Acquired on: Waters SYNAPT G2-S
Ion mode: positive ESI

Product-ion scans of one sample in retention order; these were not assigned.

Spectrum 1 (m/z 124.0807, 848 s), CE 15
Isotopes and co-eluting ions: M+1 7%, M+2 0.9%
124.081	906
107.053	999
83.054	351
70.058	407

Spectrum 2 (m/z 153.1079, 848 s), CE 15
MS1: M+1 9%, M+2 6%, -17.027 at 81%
138.084	999
114.096	874
112.091	666
111.068	312
102.954	621
77.893	562

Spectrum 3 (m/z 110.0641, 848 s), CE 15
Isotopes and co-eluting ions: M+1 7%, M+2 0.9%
110.065	999
97.946	470
93.037	447

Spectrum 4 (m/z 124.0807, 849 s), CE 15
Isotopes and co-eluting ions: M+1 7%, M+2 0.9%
124.080	999
108.050	306
97.041	186
83.054	733

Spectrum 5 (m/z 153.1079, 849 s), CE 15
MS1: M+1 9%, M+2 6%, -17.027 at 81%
153.106	999
113.957	229
112.081	214
110.087	891
110.064	217
109.069	229
101.030	457
97.068	265

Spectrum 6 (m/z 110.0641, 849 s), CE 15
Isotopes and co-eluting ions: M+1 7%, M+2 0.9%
110.064	999
93.037	527
85.067	690

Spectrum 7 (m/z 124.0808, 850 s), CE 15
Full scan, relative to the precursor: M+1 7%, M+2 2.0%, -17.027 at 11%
124.078	427
111.173	461
107.056	999
107.053	449
78.857	516

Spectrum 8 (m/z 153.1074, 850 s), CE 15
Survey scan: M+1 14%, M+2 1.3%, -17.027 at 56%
153.105	303
150.169	357
134.065	303
126.094	250
113.958	339
98.064	999
97.070	553
91.049	553
72.072	537

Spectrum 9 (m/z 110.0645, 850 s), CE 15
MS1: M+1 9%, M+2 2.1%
110.065	995
102.949	955
85.069	782
83.053	999

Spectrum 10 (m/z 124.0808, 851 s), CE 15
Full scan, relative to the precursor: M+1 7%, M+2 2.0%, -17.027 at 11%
124.080	999

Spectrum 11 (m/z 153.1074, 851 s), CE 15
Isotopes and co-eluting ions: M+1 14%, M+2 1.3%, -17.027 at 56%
153.107	388
114.096	416
112.081	459
110.065	999
98.063	491
68.042	522

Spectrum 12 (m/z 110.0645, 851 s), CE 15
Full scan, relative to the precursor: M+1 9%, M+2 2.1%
110.064	392
93.038	369
88.880	999
60.187	701

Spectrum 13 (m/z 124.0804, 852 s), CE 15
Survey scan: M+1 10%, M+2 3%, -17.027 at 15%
124.082	284
124.077	485
109.068	999
96.054	360

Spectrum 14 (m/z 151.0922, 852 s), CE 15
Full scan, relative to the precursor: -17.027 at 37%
135.055	159
129.863	110
126.093	99
124.108	115
117.042	137
112.065	130
111.072	126
110.065	999
109.068	159
94.917	77
93.037	115
82.061	93
81.036	192

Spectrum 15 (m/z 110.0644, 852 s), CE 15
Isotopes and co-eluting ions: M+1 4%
110.064	999
100.949	292
98.955	307

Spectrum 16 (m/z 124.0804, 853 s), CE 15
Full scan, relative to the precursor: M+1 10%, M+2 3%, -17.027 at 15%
124.080	633
111.073	999
109.068	676
97.049	633

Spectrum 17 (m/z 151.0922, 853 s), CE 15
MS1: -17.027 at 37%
151.094	784
151.088	405
148.043	190
138.051	417
136.079	999
134.065	240
126.096	569
124.083	329
122.063	316
111.072	249
111.050	367
110.079	506
85.071	202

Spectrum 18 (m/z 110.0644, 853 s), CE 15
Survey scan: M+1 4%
110.064	999
70.164	457
60.218	214

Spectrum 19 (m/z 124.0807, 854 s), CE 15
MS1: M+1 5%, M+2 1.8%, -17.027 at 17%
124.082	863
113.876	254
111.084	451
107.053	268
100.979	395
83.063	649
68.028	999

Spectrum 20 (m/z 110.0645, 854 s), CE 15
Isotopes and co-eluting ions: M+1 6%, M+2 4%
110.065	999
110.061	865
106.926	519

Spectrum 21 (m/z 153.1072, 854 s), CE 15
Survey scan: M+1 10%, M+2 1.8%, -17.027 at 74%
153.108	787
112.082	999
111.074	298
111.061	288
110.068	802
93.036	257
77.896	484

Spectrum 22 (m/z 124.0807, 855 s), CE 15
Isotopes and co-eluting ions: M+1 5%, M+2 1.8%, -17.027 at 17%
124.079	999
83.053	693

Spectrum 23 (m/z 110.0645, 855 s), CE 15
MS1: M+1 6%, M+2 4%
95.589	999
93.037	428
70.477	400

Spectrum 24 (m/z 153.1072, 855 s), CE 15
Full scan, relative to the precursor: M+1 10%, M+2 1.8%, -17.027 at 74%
136.078	328
125.091	484
123.049	687
109.071	874
97.069	265
96.049	843
85.067	624
72.075	999
65.906	219

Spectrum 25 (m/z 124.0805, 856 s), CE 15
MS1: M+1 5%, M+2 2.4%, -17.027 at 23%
124.078	394
113.071	518
112.696	741
110.602	621
97.245	319
69.215	681
66.820	561
66.116	599
63.429	340
62.770	999

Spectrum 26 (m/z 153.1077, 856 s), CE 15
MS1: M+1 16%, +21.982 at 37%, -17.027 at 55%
153.107	929
113.082	350
112.079	417
110.065	999
109.072	701
85.070	771
72.933	245

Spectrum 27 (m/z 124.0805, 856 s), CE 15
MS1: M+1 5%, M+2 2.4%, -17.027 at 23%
124.079	999
92.662	320
87.291	129
63.491	123

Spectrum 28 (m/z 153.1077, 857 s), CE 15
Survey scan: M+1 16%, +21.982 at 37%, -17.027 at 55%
153.107	941
126.038	848
115.972	528
111.084	471
94.058	490
72.074	999

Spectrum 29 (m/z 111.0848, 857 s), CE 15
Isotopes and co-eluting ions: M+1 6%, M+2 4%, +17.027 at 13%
98.952	221
96.061	999
59.976	208
59.020	234

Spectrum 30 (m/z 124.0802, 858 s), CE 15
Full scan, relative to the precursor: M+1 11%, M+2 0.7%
124.080	322
110.063	999
106.893	290

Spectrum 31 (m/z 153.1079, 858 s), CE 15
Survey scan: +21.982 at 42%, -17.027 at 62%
153.106	894
114.059	762
111.084	730
96.049	999
95.083	447
72.892	789

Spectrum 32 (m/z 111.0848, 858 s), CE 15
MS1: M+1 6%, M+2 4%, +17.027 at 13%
111.088	999
84.073	555
70.056	490

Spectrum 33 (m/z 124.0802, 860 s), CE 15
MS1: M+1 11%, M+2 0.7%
124.079	278
108.051	953
107.053	389
97.069	999
83.054	278

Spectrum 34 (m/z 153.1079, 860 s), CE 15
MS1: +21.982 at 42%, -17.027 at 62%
153.108	724
138.096	261
137.149	304
112.079	478
111.062	999
110.065	376
97.961	463
80.043	299
72.069	333

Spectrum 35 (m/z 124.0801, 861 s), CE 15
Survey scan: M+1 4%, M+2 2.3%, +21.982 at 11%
83.057	424
81.039	999
57.929	500
52.533	227

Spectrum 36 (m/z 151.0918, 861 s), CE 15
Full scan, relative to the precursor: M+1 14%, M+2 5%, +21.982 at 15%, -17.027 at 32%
112.080	761
111.083	471
111.068	999
110.076	380
104.101	357
102.950	523

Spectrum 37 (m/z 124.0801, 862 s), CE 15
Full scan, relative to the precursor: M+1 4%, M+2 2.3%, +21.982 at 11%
124.081	999
109.061	477
109.057	345

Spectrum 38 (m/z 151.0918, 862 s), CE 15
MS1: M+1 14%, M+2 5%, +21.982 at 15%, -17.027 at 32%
136.078	968
113.087	517
111.049	999
110.063	624
109.094	437
109.068	780
95.054	647
78.026	999

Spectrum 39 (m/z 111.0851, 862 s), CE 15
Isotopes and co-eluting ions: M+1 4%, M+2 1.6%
107.000	977
98.945	977
92.989	377
87.873	999

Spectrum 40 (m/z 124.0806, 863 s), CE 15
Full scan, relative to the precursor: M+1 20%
107.053	999
